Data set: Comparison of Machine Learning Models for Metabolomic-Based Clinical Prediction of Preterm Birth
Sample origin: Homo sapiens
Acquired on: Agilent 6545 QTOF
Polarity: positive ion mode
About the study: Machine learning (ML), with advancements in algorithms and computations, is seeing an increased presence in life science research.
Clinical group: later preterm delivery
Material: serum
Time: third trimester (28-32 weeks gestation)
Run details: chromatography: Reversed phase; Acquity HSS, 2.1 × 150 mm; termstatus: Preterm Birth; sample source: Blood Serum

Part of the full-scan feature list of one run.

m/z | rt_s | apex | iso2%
229.104 | 230 | 3.5e3 | -
197.128 | 230 | 9.2e2 | -
293.099 | 230 | 5.2e2 | -
295.128 | 230 | 1.2e3 | -
102.091 | 230 | 1.2e3 | -
197.078 | 231 | 3.6e3 | -
142.976 | 231 | 8.5e2 | -
291.130 | 231 | 6.7e2 | -
111.080 | 231 | 6.5e2 | -
248.127 | 231 | 5.3e2 | -
212.097 | 231 | 1.1e3 | -
139.075 | 231 | 6.5e2 | -
361.171 | 231 | 6.3e2 | -
246.169 | 231 | 3.8e3 | -
243.119 | 232 | 2.8e3 | -
188.070 | 232 | 2.1e3 | -
294.132 | 232 | 1.3e3 | -
269.126 | 232 | 3.9e3 | -
243.083 | 232 | 1.7e3 | -
490.250 | 232 | 7.2e2 | -
97.065 | 232 | 5.9e2 | -
215.089 | 232 | 2.4e3 | -
285.129 | 232 | 2.0e3 | 16
185.115 | 233 | 1.9e3 | -
307.127 | 233 | 1.5e3 | -
202.180 | 233 | 1.0e3 | -
168.019 | 233 | 7.1e2 | -
524.282 | 233 | 6.3e2 | -
153.091 | 233 | 5.7e2 | -
195.099 | 233 | 3.3e3 | -
505.300 | 233 | 1.3e3 | -
101.950 | 233 | 1.1e3 | -
195.063 | 233 | 9.3e2 | -
375.057 | 233 | 5.7e2 | -
171.065 | 234 | 9.2e2 | -
193.047 | 234 | 3.5e3 | -
138.091 | 234 | 1.1e3 | -
257.135 | 234 | 9.3e2 | -
308.109 | 234 | 8.4e2 | -
250.083 | 234 | 7.2e2 | -
310.127 | 234 | 5.8e2 | -
191.044 | 235 | 5.3e2 | -
233.126 | 235 | 2.9e3 | -
258.206 | 235 | 1.3e3 | -
199.058 | 235 | 2.4e3 | -
359.166 | 235 | 2.0e3 | -
330.177 | 235 | 1.6e3 | -
125.107 | 236 | 1.2e3 | -
208.094 | 236 | 1.1e3 | -
179.127 | 236 | 1.0e3 | -
280.122 | 236 | 5.3e2 | -
144.102 | 236 | 2.8e3 | -
213.073 | 236 | 5.7e2 | -
190.084 | 236 | 1.6e3 | -
191.030 | 236 | 1.0e3 | -
125.541 | 236 | 6.2e2 | -
125.059 | 237 | 2.4e3 | -
122.096 | 237 | 2.4e3 | -
289.124 | 237 | 2.3e3 | -
147.041 | 237 | 1.2e3 | -
88.039 | 237 | 8.0e2 | -
521.294 | 237 | 6.6e2 | -
405.217 | 237 | 5.4e2 | -
194.117 | 237 | 1.3e3 | -
344.226 | 237 | 8.6e2 | -
445.229 | 237 | 8.4e2 | -
225.159 | 237 | 8.2e2 | -
160.133 | 237 | 5.5e2 | -
303.131 | 237 | 1.3e3 | -
255.169 | 237 | 9.3e2 | -
256.119 | 237 | 6.2e2 | -
176.068 | 238 | 1.7e3 | -
211.057 | 238 | 1.4e3 | -
101.021 | 238 | 7.3e2 | -
247.078 | 238 | 5.3e2 | -
192.063 | 238 | 3.6e3 | -
263.073 | 238 | 1.2e3 | -
170.081 | 238 | 1.0e3 | -
320.124 | 238 | 5.6e2 | -
163.040 | 239 | 1.4e3 | -
257.098 | 239 | 1.2e3 | -
124.076 | 239 | 6.0e2 | -
183.101 | 239 | 2.7e3 | -
283.114 | 239 | 1.0e3 | -
345.176 | 239 | 9.8e2 | -
343.030 | 239 | 6.2e2 | -
267.083 | 239 | 5.1e2 | -
404.214 | 239 | 2.9e3 | -
499.250 | 239 | 8.1e2 | -
203.029 | 239 | 6.8e2 | -
183.063 | 240 | 2.3e3 | -
284.160 | 240 | 1.4e3 | -
478.250 | 240 | 1.1e3 | -
188.069 | 240 | 9.5e2 | -
388.219 | 240 | 2.2e3 | -
654.345 | 240 | 1.6e3 | -
764.429 | 240 | 1.1e3 | -
529.292 | 240 | 9.9e2 | -
360.194 | 240 | 9.0e2 | -
446.225 | 240 | 5.9e2 | -
285.156 | 240 | 5.8e2 | -
631.328 | 240 | 5.3e2 | -
559.308 | 240 | 2.6e3 | -
589.318 | 240 | 2.3e3 | -
543.277 | 240 | 1.7e3 | -
189.013 | 240 | 1.4e3 | -
234.574 | 240 | 1.4e3 | -
386.203 | 240 | 1.4e3 | -
279.039 | 240 | 1.3e3 | -
501.266 | 240 | 1.1e3 | -
138.066 | 240 | 1.0e3 | -
117.021 | 240 | 7.0e2 | -
601.318 | 240 | 6.9e2 | -
427.230 | 240 | 6.4e2 | -
265.103 | 240 | 6.4e2 | -
214.061 | 240 | 5.4e2 | -
335.157 | 240 | 5.2e2 | -
305.147 | 241 | 1.4e3 | -
151.073 | 241 | 9.9e2 | -
612.334 | 241 | 8.3e2 | -
557.293 | 241 | 8.3e2 | -
181.103 | 241 | 7.6e2 | -
88.510 | 241 | 6.3e2 | -
138.035 | 241 | 5.3e2 | -
603.332 | 241 | 5.2e2 | -
198.110 | 241 | 9.7e2 | -
154.050 | 241 | 6.0e2 | -
146.540 | 241 | 5.9e2 | -
728.381 | 241 | 1.5e3 | -
307.161 | 241 | 8.0e2 | -
590.321 | 241 | 7.8e2 | -
839.450 | 241 | 7.7e2 | -
444.244 | 241 | 5.4e2 | -
210.043 | 241 | 5.1e2 | -
215.024 | 241 | 5.0e2 | -
179.067 | 242 | 3.2e3 | -
363.161 | 242 | 2.0e3 | -
594.324 | 242 | 1.7e3 | -
226.106 | 242 | 1.0e3 | -
667.377 | 242 | 9.4e2 | -
291.130 | 242 | 6.4e2 | -
548.292 | 242 | 5.5e2 | -
261.065 | 242 | 5.1e2 | -
255.119 | 242 | 3.4e3 | -
700.387 | 242 | 2.5e3 | -
253.104 | 242 | 1.9e3 | -
154.122 | 243 | 5.2e2 | -
196.058 | 243 | 1.5e3 | -
616.368 | 243 | 8.4e2 | -
192.100 | 243 | 6.9e2 | -
536.269 | 243 | 6.3e2 | -
189.050 | 244 | 1.1e3 | -
281.134 | 244 | 5.8e2 | -
463.290 | 244 | 8.4e2 | -
213.073 | 244 | 6.8e2 | -
251.088 | 244 | 6.6e2 | -
524.282 | 244 | 1.4e3 | -
542.299 | 244 | 1.4e3 | -
165.048 | 245 | 1.3e3 | -
293.185 | 245 | 9.5e2 | -
185.079 | 245 | 2.3e3 | -
297.130 | 245 | 1.6e3 | -
100.075 | 245 | 1.2e3 | -
97.065 | 245 | 6.2e2 | -
308.688 | 245 | 5.5e2 | -
366.237 | 246 | 2.8e3 | -
211.057 | 246 | 1.7e3 | -
414.198 | 246 | 9.0e2 | -
235.070 | 246 | 6.1e2 | -
169.084 | 246 | 5.4e2 | -
214.180 | 246 | 7.8e2 | -
377.140 | 246 | 6.6e2 | -
115.040 | 246 | 6.1e2 | -
128.107 | 246 | 3.1e3 | -
441.245 | 246 | 1.4e3 | -
153.090 | 246 | 5.5e2 | -
209.078 | 247 | 3.8e3 | -
640.359 | 247 | 1.3e3 | -
275.079 | 247 | 8.4e2 | -
138.054 | 247 | 9.9e2 | -
160.037 | 247 | 8.7e2 | -
289.152 | 247 | 8.6e2 | -
317.206 | 248 | 3.2e3 | -
264.124 | 248 | 1.2e3 | -
227.125 | 248 | 6.1e2 | -
632.363 | 248 | 5.1e2 | -
255.083 | 248 | 8.5e2 | -
211.143 | 248 | 8.0e2 | -
446.225 | 248 | 5.4e2 | -
398.203 | 248 | 5.3e2 | -
344.193 | 248 | 3.8e3 | -
202.084 | 248 | 1.0e3 | -
196.096 | 248 | 8.0e2 | -
129.091 | 249 | 7.0e2 | -
186.068 | 249 | 1.2e3 | -
251.124 | 249 | 2.3e3 | -
203.138 | 249 | 1.5e3 | -
141.091 | 249 | 8.7e2 | -
95.049 | 249 | 6.8e2 | -
163.073 | 250 | 3.3e3 | -
